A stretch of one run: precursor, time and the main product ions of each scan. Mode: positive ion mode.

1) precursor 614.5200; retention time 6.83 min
strong (>30%): 415.253 597.456
medium (5-30%): 99.119 112.097 133.085 134.940 141.113 147.120 158.049 177.112 183.208 205.192 214.034 221.139 265.160 275.156 283.268 291.176 295.162 309.195 315.292 327.201 333.291 337.104 365.133 371.220 416.253 417.259 448.291 517.433 537.400 549.320 598.459 599.463
weak (<5%): 117.092 143.078

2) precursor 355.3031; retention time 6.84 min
strong (>30%): 104.077 105.036 113.131 115.087 117.055 124.120 130.070 137.133 141.170 151.160 152.022 165.084 179.143 189.170 197.219 198.226 222.039 245.226 263.238 313.289 314.272 331.307 337.266 338.275 339.270 353.176
medium (5-30%): 142.942 259.267 333.203

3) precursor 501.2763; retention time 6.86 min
strong (>30%): 91.054 107.086 112.076 112.989 117.090 124.905 139.152 141.084 141.116 142.938 145.065 145.129 211.138 212.136 233.123 239.157 297.180 342.247 374.759 377.280 385.230 395.170 398.298 421.350 422.385 423.387 447.222 473.185 487.279 499.276 499.330 499.379
medium (5-30%): 336.244 377.332 391.198 467.327

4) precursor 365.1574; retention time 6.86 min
strong (>30%): 121.014 137.133 167.101 169.085 249.185 268.153 281.234 297.172 298.186 316.192 319.272 321.154 321.199 326.201 363.184 363.218
medium (5-30%): 173.150 193.120 197.116 323.285

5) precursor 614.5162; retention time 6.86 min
strong (>30%): 534.333 597.459
medium (5-30%): 102.950 111.960 112.090 113.985 133.087 158.002 167.108 169.049 177.107 179.015 182.001 183.210 196.017 214.124 217.069 221.139 227.050 265.164 294.132 295.130 302.175 316.295 371.219 415.255 416.260 447.218 483.324 535.345 553.434 559.821 598.456 599.461 611.369 611.890

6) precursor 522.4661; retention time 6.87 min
strong (>30%): 145.121 509.403
medium (5-30%): 121.104 123.118 129.092 133.084 135.046 135.120 144.111 146.128 147.057 214.025 217.178 227.233 265.164 267.262 289.235 290.245 294.123 297.173 315.178 315.284 327.204 340.663 361.308 399.308 400.307 433.353 443.334 444.332 479.258 483.171 505.410 507.497 520.327 520.397

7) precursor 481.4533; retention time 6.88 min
strong (>30%): 283.175 399.308 465.378 466.378
medium (5-30%): 121.099 133.085 177.109 183.210 223.204 241.216 242.222 265.161 271.265 284.178 339.248 400.310
weak (<5%): 99.078 109.102 111.116 113.061 117.090 122.110 125.127 153.127 167.103 167.137 178.118 184.209 219.010 221.135 270.110 353.269 378.332 415.194 461.324 478.342

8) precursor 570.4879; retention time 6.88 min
strong (>30%): 133.086 371.228 553.430 554.430
medium (5-30%): 89.060 117.090 129.855 141.115 177.113 179.119 180.134 199.131 211.178 222.157 227.035 265.168 267.125 271.265 277.138 283.175 299.203 309.192 315.293 323.231 372.232 383.243 443.337 444.342 465.375 481.869 487.364 501.237 509.406 528.007 528.990 555.442

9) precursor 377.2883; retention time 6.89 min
strong (>30%): 96.088 133.086 135.108 151.096 177.084 195.121 204.082 257.115 259.235 271.203 275.274 281.253 287.231 292.130 294.224 297.139 315.136 375.245
medium (5-30%): 105.070 177.116 177.146 196.135 255.193 269.232

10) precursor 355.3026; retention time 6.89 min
strong (>30%): 142.940 151.147 203.183 245.227 263.238 264.241 332.214 337.271 353.174
medium (5-30%): 91.052 95.087 109.103 119.084 121.099 123.113 147.115 149.128 153.126 163.145 165.163 175.145 187.008 189.165 190.161 199.162 235.208 259.259 285.171 295.309 296.297 298.285 321.239 333.230 337.110 339.318 353.256

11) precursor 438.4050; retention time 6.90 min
strong (>30%): 239.149 421.351
medium (5-30%): 133.086 141.115 151.097 177.110 195.121 240.154 271.259 315.293 422.357 423.355
weak (<5%): 125.132 131.986 134.089 135.111 161.136 183.206 185.086 227.236 254.175 272.269 281.147 296.287 311.245 315.182 353.166 381.047 394.258 420.082 421.422 435.263 436.302

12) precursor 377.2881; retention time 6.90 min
strong (>30%): 195.122
medium (5-30%): 89.062 91.058 113.095 117.073 133.083 134.091 151.101 153.122 173.137 175.150 177.115 177.163 178.117 196.125 217.163 259.240 269.232 271.276 281.243 282.248 289.242 331.146 335.203 337.102 339.292 374.304 375.195 375.265 375.309

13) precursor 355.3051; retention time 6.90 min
strong (>30%): 123.116 133.102 151.148 163.148 245.226 246.230 263.236 264.240 337.275 353.173
medium (5-30%): 91.054 96.092 97.103 107.084 109.103 117.055 119.088 121.101 129.056 132.095 137.089 137.134 140.992 148.118 153.127 161.130 179.180 193.157 217.195 263.269 285.176 294.128 327.333 332.220 353.267 353.374

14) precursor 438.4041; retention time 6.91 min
strong (>30%): 239.148 421.353 422.355
medium (5-30%): 133.085 135.044 145.085 151.100 152.100 177.113 203.092 227.236 229.197 240.153 271.262 297.194 304.120 385.262 387.298 395.166 436.321
weak (<5%): 101.060 143.106 195.121 241.152 257.252 327.157 337.198 377.327 392.180 401.304 423.350 425.358 436.281

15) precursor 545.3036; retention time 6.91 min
strong (>30%): 107.008 111.047 113.099 114.078 119.084 123.041 131.072 133.082 135.076 142.941 144.111 157.063 195.063 201.134 221.187 223.131 233.114 239.093 245.141 261.106 281.243 282.255 286.196 292.174 325.092 329.215 333.298 353.265 361.194 374.747 413.430 435.324 438.184 468.412 539.033 543.381

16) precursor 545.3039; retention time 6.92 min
strong (>30%): 125.065 126.090 133.086 141.108 142.941 144.938 153.055 159.123 171.098 177.115 179.132 188.100 195.068 201.120 212.982 217.124 233.090 249.144 281.251 285.155 286.190 286.214 316.189 329.206 333.201 353.205 371.204 441.315 451.310 465.317 466.413 467.408 471.280 493.351 543.364 543.506

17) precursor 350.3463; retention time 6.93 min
strong (>30%): 151.096
medium (5-30%): 127.151 133.088 152.101 153.101 181.999 183.208 193.117 194.124 199.126 200.137 207.136 208.135 217.204 227.038 309.235 333.298 348.194 348.295
weak (<5%): 334.299

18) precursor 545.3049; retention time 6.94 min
strong (>30%): 142.940 281.249 317.183 421.358 441.321 466.410 467.418 468.431 543.341 543.391
medium (5-30%): 141.115 143.107 177.112 177.163 196.205 203.053 213.133 237.016 245.169 267.067 284.877 287.278 298.234 301.153 303.191 309.284 314.117 326.984 361.171 376.169 377.268 398.263 475.333 483.386 488.368 542.346

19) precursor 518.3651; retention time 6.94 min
strong (>30%): 421.352
medium (5-30%): 177.088 239.150 271.261 281.249 422.357 438.379 439.383
weak (<5%): 100.949 103.019 121.101 126.980 131.088 133.091 173.119 191.136 211.043 219.204 225.023 226.048 227.236 239.099 242.979 245.144 251.084 287.187 301.280 315.292 394.025 423.358 441.378 443.336 456.206 508.842 509.344 515.360

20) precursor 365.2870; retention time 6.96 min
strong (>30%): 142.996 243.101 251.045 252.047 285.135 303.146 321.156 339.169 341.170 344.171
medium (5-30%): 98.977 116.984 122.970 130.998 133.078 138.977 140.983 142.935 152.066 154.965 160.123 165.872 171.994 173.014 174.989 215.056 302.154 307.172 311.919 319.155 322.159 333.099 336.167 340.161 343.167 348.279

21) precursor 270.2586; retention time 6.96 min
strong (>30%): 229.216
medium (5-30%): 211.205 230.219 247.227
weak (<5%): 103.075 109.101 117.089 123.116 248.231

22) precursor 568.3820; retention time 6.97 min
strong (>30%): 443.334 487.360 553.429
medium (5-30%): 107.086 133.086 177.112 211.205 221.148 229.220 271.266 282.127 315.280 371.227 444.336 445.344 488.365 489.361 490.379 546.357 552.365 554.434 555.431
weak (<5%): 142.007 153.095 162.091 175.099 183.208 221.123 227.236 248.840 319.212 321.207 361.795 392.255 509.384 565.359

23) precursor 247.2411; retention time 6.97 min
strong (>30%): 229.216
medium (5-30%): 95.086 101.060 103.073 110.104 117.088 120.097 121.098 123.118 130.999 135.121 137.131 139.115 143.028 145.101 149.131 150.140 168.107 173.150 177.168 193.154 194.119 215.030 221.148 230.220 231.225 245.136 245.227

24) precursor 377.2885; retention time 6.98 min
strong (>30%): 120.081 166.087 251.045
medium (5-30%): 103.051 104.056 107.090 121.085 145.080 146.027 151.092 152.061 169.186 177.115 177.160 193.103 204.108 211.216 212.214 215.025 225.202 228.193 247.249 250.081 250.118 251.091 251.232 255.136 264.241 289.254 329.228 333.295 335.267 358.305 374.300 375.286 375.307

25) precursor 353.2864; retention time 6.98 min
strong (>30%): 95.084 137.134 175.144 245.226 263.234 264.238 303.180 337.272
medium (5-30%): 105.068 109.101 111.117 118.084 121.103 128.154 137.097 147.114 152.149 161.132 163.147 165.164 179.143 179.180 221.232 251.179 261.220 267.167 268.140 269.245 273.263 285.175 286.175 287.186 308.187 331.182 335.292 338.279

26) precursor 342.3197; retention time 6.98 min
strong (>30%): 105.033 132.101 163.075 251.236 325.276
medium (5-30%): 95.085 97.067 104.062 106.037 111.118 118.086 121.101 123.117 131.006 135.118 137.131 149.132 151.144 155.141 164.079 177.092 177.166 183.103 227.197 233.230 252.242 265.252 266.252 267.262 289.253 296.292 307.261 308.267 324.304 326.284 340.277

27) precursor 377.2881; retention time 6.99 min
strong (>30%): 95.087 107.084 120.081 151.094 159.113 166.088 195.122 232.077 251.046 305.217
medium (5-30%): 103.054 115.087 116.074 149.060 177.113 201.162 222.110 251.185 271.235 311.262 329.148 334.210 374.308 375.294

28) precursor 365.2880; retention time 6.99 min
strong (>30%): 243.097 251.046 303.148 339.169 350.297
medium (5-30%): 98.963 116.982 119.082 145.101 165.151 210.125 215.059 229.212 271.239 283.126 285.135 303.191 319.146 345.240 363.199 363.284

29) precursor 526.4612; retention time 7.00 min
strong (>30%): 327.202 509.404 510.412
medium (5-30%): 109.103 116.057 117.089 131.072 137.099 137.133 141.115 147.079 149.131 177.116 181.195 194.160 210.158 219.133 221.141 227.162 240.179 259.131 271.261 283.170 299.227 301.159 313.219 315.290 316.295 346.208 360.272 421.352 443.334 444.335 467.310 489.432 524.823

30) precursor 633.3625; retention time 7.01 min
strong (>30%): 142.936 513.374 514.382 553.370
medium (5-30%): 145.099 193.036 195.062 196.066 199.134 237.066 239.081 243.119 244.124 265.103 269.816 287.150 309.131 330.224 339.256 340.220 355.286 367.215 408.168 449.116 449.226 486.347 515.378 517.322 529.385 549.376 554.458 623.433 625.400 630.245 631.257 631.436

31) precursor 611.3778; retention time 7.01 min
strong (>30%): 531.387
medium (5-30%): 487.364 532.394 533.400
weak (<5%): 115.076 121.038 163.077 178.109 237.071 307.196 311.250 325.279 335.192 337.110 366.104 380.799 382.228 427.766 432.272 435.374 442.333 488.365 510.408 526.433 527.414 528.432 570.365 602.348 608.404 608.448 609.368 609.433

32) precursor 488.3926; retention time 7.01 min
strong (>30%): 123.067 201.114 240.241 260.153 265.166 269.258 379.334 471.172
medium (5-30%): 105.030 121.064 137.098 154.056 162.079 165.003 175.147 184.188 211.129 219.213 261.151 265.089 275.278 281.247 327.221 391.340 397.177 408.746 470.344 485.288 485.591

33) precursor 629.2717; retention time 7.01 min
strong (>30%): 142.936 239.089 285.286 287.143 513.374 622.929 623.446 627.314
medium (5-30%): 107.010 109.103 147.122 149.022 149.060 163.080 171.053 207.061 219.142 238.171 242.257 252.128 261.109 265.105 265.160 295.685 305.182 317.168 333.270 338.110 430.375 434.283 437.334 527.363 547.358 548.366 549.361 575.448

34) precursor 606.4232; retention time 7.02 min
strong (>30%): 509.402 526.430 527.436
medium (5-30%): 155.126 163.076 166.092 177.113 191.108 221.006 221.124 241.132 275.205 285.169 287.180 295.271 314.149 317.179 327.200 327.758 335.145 445.366 446.299 510.408 528.350 531.386 590.680 604.240
weak (<5%): 105.034 263.037 265.089 329.221 528.441 603.324 603.411

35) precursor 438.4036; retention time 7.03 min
strong (>30%): 239.147 421.353 422.357
medium (5-30%): 109.101 123.114 127.147 133.087 151.094 173.994 177.111 183.209 195.124 240.151 271.270 315.288 360.941
weak (<5%): 117.089 129.099 178.106 204.100 210.151 221.139 227.237 316.327 337.219 420.347 423.360 436.288

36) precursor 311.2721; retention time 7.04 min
strong (>30%): 117.070 137.131 138.132 177.160 179.129 181.125 183.138 253.222 263.200 278.218 303.179 309.126 309.205 309.238

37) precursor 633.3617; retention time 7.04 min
strong (>30%): 177.110 221.140 239.084 283.110 377.265 513.377 553.428 631.436
medium (5-30%): 91.050 104.993 142.047 142.940 193.044 221.076 287.144 288.151 292.174 309.245 310.197 331.171 333.238 334.155 397.291 428.255 465.322 514.378 529.372 553.369 554.437 555.455 584.371 614.524 623.954 630.240 630.394 631.244

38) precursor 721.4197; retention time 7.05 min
strong (>30%): 365.267 377.266 601.428
medium (5-30%): 113.055 146.090 163.019 197.077 234.970 237.059 239.083 265.102 267.119 287.142 309.122 327.131 327.167 365.139 367.186 371.160 371.257 374.786 378.268 381.785 531.402 552.427 602.428 603.425 611.070 617.431 620.442 621.443 621.503 623.487 634.327 671.451 717.703

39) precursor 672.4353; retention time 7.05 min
strong (>30%): 575.413 576.418
medium (5-30%): 377.262 553.362 557.407 577.421 591.387 670.515
weak (<5%): 117.090 179.002 197.094 205.123 231.009 231.191 239.902 245.131 280.098 308.693 320.144 321.243 327.013 334.163 389.201 393.260 395.370 459.293 473.297 493.328 517.326 537.257 578.428 592.382 593.430 610.318 627.398 664.998

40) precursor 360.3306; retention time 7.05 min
strong (>30%): 163.075
medium (5-30%): 97.063 105.032 106.034 120.064 137.147 155.037 159.121 163.149 164.080 213.116 233.222 238.122 251.237 252.244 269.253 285.034 325.273 338.220
weak (<5%): 234.230

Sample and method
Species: Homo sapiens
Mass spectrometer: maXis
Run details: material: skin swab
Study: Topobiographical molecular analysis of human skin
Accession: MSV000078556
